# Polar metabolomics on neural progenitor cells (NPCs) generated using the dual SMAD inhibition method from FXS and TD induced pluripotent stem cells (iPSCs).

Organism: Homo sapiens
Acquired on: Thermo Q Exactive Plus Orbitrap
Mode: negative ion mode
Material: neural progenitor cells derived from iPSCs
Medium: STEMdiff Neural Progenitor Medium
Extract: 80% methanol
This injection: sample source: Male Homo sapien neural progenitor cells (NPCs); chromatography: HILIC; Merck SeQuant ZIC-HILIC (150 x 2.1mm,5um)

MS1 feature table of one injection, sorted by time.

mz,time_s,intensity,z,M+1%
281.116,854,1.5e5,-,-
131.043,854,1.5e5,-,-
264.101,854,1.5e5,-,-
163.025,854,1.5e5,-,-
163.069,854,1.5e5,-,-
151.025,854,1.5e5,-,-
254.105,854,1.5e5,-,-
219.052,854,1.5e5,-,-
204.077,854,1.4e5,-,-
203.068,854,1.4e5,-,-
145.040,854,1.4e5,-,-
175.025,854,1.4e5,-,-
270.112,854,1.4e5,-,-
234.063,854,1.4e5,-,-
162.041,854,1.4e5,-,-
170.072,854,1.4e5,-,-
280.096,854,1.4e5,-,-
256.096,854,1.4e5,-,-
252.090,854,1.4e5,-,-
202.062,854,1.3e5,-,-
228.053,854,1.3e5,-,-
270.100,854,1.3e5,-,-
249.090,854,1.3e5,-,-
197.046,854,1.3e5,-,-
222.078,854,1.2e5,-,-
148.070,854,1.2e5,-,-
186.041,855,1.8e5,-,-
172.070,856,1.9e5,-,-
176.065,856,1.6e5,-,-
161.054,856,1.2e5,-,-
115.029,858,2.7e5,-,-
113.023,858,1.4e5,-,-
213.186,859,1.2e5,-,-
117.020,861,5.8e5,-,-
153.066,861,2.0e5,-,-
92.013,861,1.6e5,-,-
197.057,861,1.4e5,-,-
153.041,861,1.3e5,-,-
118.004,862,3.3e5,-,-
152.082,862,1.5e5,-,-
203.068,862,1.2e5,-,-
143.045,864,1.2e5,-,-
94.003,867,9.7e5,-,-
228.089,867,6.3e5,-,-
232.084,867,4.3e5,-,-
230.105,867,3.8e5,1,4
76.987,867,3.8e5,-,-
182.056,867,3.4e5,-,-
170.046,867,2.9e5,-,-
119.035,867,2.8e5,-,-
237.089,867,2.8e5,-,-
132.039,867,2.7e5,-,-
163.050,867,2.4e5,-,-
207.052,867,2.2e5,-,-
221.068,867,2.1e5,-,-
259.095,867,2.1e5,-,-
106.044,867,1.7e5,-,-
154.025,867,1.7e5,-,-
201.041,867,1.6e5,-,-
256.084,867,1.6e5,-,-
134.054,867,1.5e5,-,-
196.072,867,1.5e5,-,-
125.071,867,1.5e5,-,-
233.068,867,1.5e5,-,-
239.069,867,1.4e5,-,-
96.019,867,1.4e5,-,-
71.012,867,1.4e5,-,-
106.037,867,1.3e5,-,-
235.084,867,1.3e5,-,-
223.083,867,1.3e5,-,-
202.062,867,1.2e5,-,-
117.020,872,4.3e5,-,-
187.081,872,1.5e5,-,-
131.043,874,1.5e5,-,-
122.054,874,1.3e5,-,-
106.036,875,1.3e5,-,-
87.019,877,1.4e5,-,-
131.060,877,1.3e5,-,-
161.035,877,1.2e5,-,-
122.032,878,1.5e5,-,-
79.029,880,2.8e5,-,-
258.921,880,2.0e5,-,-
85.039,880,1.6e5,-,-
182.963,880,1.5e5,-,-
117.020,884,7.5e5,-,-
229.084,884,4.0e5,-,-
241.084,884,3.9e5,-,-
226.073,884,3.9e5,-,-
243.100,884,3.8e5,1,6
255.100,884,3.7e5,-,-
239.105,884,2.9e5,1,6
146.046,884,2.9e5,-,-
220.084,884,2.9e5,-,-
246.100,884,2.7e5,-,-
137.054,884,2.6e5,-,-
124.014,884,2.5e5,-,-
167.045,884,2.4e5,-,-
209.067,884,2.3e5,-,-
186.067,884,2.3e5,-,-
158.054,884,2.2e5,-,-
223.074,884,2.2e5,-,-
271.095,884,2.1e5,-,-
108.032,884,2.1e5,-,-
139.061,884,2.1e5,-,-
227.105,884,2.0e5,-,-
121.003,884,2.0e5,-,-
234.100,884,1.9e5,-,-
229.073,884,1.9e5,-,-
106.036,884,1.9e5,-,-
201.041,884,1.9e5,-,-
123.066,884,1.8e5,-,-
192.041,884,1.8e5,-,-
195.052,884,1.8e5,-,-
245.079,884,1.7e5,-,-
151.070,884,1.7e5,-,-
219.052,884,1.6e5,-,-
165.030,884,1.5e5,-,-
175.025,884,1.4e5,-,-
260.079,884,1.4e5,-,-
163.069,884,1.4e5,-,-
148.070,884,1.3e5,-,-
233.104,884,1.3e5,-,-
163.025,884,1.3e5,-,-
153.041,884,1.2e5,-,-
130.050,884,1.2e5,-,-
298.106,884,1.2e5,-,-
204.077,884,1.2e5,-,-
90.026,890,1.6e5,-,-
226.085,890,1.2e5,-,-
182.963,892,1.2e5,-,-
107.037,895,2.4e5,-,-
204.913,895,1.4e5,-,-
188.939,897,1.2e5,-,-
117.020,900,4.3e5,-,-
134.046,900,1.5e5,-,-
278.116,901,1.3e5,-,-
102.018,903,1.4e5,-,-
94.003,910,1.1e6,-,-
158.046,910,5.7e5,-,-
104.024,910,4.5e5,-,-
135.066,910,4.0e5,-,-
149.035,910,3.9e5,-,-
97.003,910,3.9e5,-,-
119.035,910,3.3e5,-,-
220.084,910,2.9e5,-,-
109.003,910,2.8e5,-,-
178.072,910,2.7e5,-,-
156.041,910,2.6e5,-,-
174.041,910,2.2e5,-,-
204.052,910,2.2e5,-,-
146.046,910,2.1e5,-,-
186.041,910,2.0e5,-,-
181.072,910,1.9e5,-,-
187.073,910,1.9e5,-,-
121.003,910,1.6e5,-,-
174.030,910,1.6e5,-,-
148.014,910,1.6e5,-,-
85.039,910,1.5e5,-,-
196.072,910,1.4e5,-,-
198.042,910,1.4e5,-,-
219.052,910,1.3e5,-,-
175.025,910,1.2e5,-,-
238.074,910,1.4e5,-,-
173.046,911,1.1e6,-,-
160.051,911,1.0e6,-,-
146.035,911,1.0e6,-,-
177.077,911,1.0e6,-,-
144.056,911,1.0e6,-,-
150.030,911,9.3e5,-,-
123.019,911,8.9e5,-,-
133.040,911,8.9e5,-,-
138.066,911,8.6e5,-,-
138.030,911,8.2e5,-,-
216.089,911,7.8e5,-,-
116.024,911,7.8e5,-,-
190.073,911,7.6e5,-,-
214.073,911,7.4e5,-,-
117.020,911,7.2e5,-,-
135.030,911,7.0e5,-,-
178.061,911,7.0e5,-,-
193.072,911,6.9e5,-,-
201.078,911,6.9e5,-,-
184.062,911,6.8e5,-,-
188.057,911,6.6e5,-,-
191.057,911,6.4e5,-,-
120.019,911,6.4e5,-,-
179.057,911,5.9e5,-,-
205.073,911,5.5e5,-,-
176.046,911,5.5e5,-,-
151.050,911,5.4e5,-,-
147.030,911,5.3e5,-,-
135.019,911,5.1e5,-,-
98.035,911,5.0e5,-,-
174.066,911,5.0e5,-,-
159.030,911,5.0e5,-,-
177.041,911,4.9e5,-,-
210.078,911,4.8e5,-,-
174.078,911,4.4e5,-,-
132.019,911,4.4e5,-,-
158.035,911,4.3e5,-,-
